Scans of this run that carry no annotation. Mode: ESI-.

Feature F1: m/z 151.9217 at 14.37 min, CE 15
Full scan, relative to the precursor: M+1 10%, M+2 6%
63.072 999
136.937 771

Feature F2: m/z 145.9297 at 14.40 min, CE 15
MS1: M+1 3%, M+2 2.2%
51.208 703
56.261 888
57.304 999
72.828 518

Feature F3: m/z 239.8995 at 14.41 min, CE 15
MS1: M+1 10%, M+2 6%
86.975 357
117.087 254
130.968 436
132.903 690
148.896 317
148.902 965
149.907 309
150.914 418
159.892 435
160.889 345
161.892 327
162.892 999

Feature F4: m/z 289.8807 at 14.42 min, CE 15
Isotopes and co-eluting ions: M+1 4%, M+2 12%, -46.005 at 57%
96.957 171
147.892 117
147.896 270
208.866 683
209.863 341
209.872 433
210.852 216
225.850 239
226.870 238
226.877 618
227.848 634
227.854 584
227.882 999
246.784 216
273.854 205

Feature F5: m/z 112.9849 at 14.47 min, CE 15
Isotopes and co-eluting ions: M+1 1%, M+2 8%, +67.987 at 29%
99.922 999

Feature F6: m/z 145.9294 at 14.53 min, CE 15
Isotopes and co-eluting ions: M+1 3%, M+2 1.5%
94.125 699
106.997 785
122.844 999
131.652 749

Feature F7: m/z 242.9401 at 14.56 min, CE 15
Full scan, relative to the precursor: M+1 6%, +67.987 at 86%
86.978 347
99.927 189
102.971 547
130.966 999
151.893 515
154.947 284
164.046 210
224.856 200
225.869 284

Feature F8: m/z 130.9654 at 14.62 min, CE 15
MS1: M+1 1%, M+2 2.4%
66.258 999

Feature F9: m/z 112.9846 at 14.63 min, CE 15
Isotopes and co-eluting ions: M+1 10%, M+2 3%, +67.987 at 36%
100.055 999

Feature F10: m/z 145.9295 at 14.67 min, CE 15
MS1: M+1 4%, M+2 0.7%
57.505 999
57.643 799
57.907 378
64.641 333
87.867 333

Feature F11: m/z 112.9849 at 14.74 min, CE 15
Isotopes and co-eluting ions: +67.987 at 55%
66.564 999

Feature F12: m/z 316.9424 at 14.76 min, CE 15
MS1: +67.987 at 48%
112.987 563
136.923 666
152.916 453
180.912 666
208.866 922
217.145 359
228.887 384
229.173 410
271.870 999
282.792 794
298.807 538

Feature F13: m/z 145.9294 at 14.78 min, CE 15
52.922 999
87.704 999

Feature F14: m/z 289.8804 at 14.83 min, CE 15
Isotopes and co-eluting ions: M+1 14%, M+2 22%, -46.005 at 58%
127.956 333
147.891 431
149.032 568
159.882 353
178.929 646
207.859 529
209.871 313
225.869 627
227.848 588
227.855 411
227.881 509
228.881 999

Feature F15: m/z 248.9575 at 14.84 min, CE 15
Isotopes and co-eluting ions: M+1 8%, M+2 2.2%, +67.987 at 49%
136.921 999
168.864 288
170.872 711
181.151 288

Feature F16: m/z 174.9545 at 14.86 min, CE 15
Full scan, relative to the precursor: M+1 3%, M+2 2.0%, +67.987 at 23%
128.131 999
136.969 966

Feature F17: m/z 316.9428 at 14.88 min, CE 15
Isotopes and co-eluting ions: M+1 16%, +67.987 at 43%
112.985 213
124.991 213
127.051 172
136.940 197
154.950 237
162.955 344
174.957 123
189.868 442
191.791 180
208.866 311
209.873 188
210.880 131
211.870 147
226.874 999
227.880 147
228.891 794
229.871 123
236.798 131
244.885 246
272.831 197
302.834 180

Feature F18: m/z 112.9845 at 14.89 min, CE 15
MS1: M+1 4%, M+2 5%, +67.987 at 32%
97.929 999

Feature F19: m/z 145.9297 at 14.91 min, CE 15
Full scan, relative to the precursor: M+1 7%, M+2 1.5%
61.559 459
77.232 810
99.925 621
104.248 621
104.380 459
128.513 999

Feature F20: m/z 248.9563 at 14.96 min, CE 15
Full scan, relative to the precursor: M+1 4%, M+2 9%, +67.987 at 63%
152.916 500
156.905 363
180.910 999

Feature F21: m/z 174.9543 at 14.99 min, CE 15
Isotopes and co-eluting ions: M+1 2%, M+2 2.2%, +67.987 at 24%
77.066 999
121.123 659
134.960 943
135.927 611

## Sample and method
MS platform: Waters SYNAPT G2-S
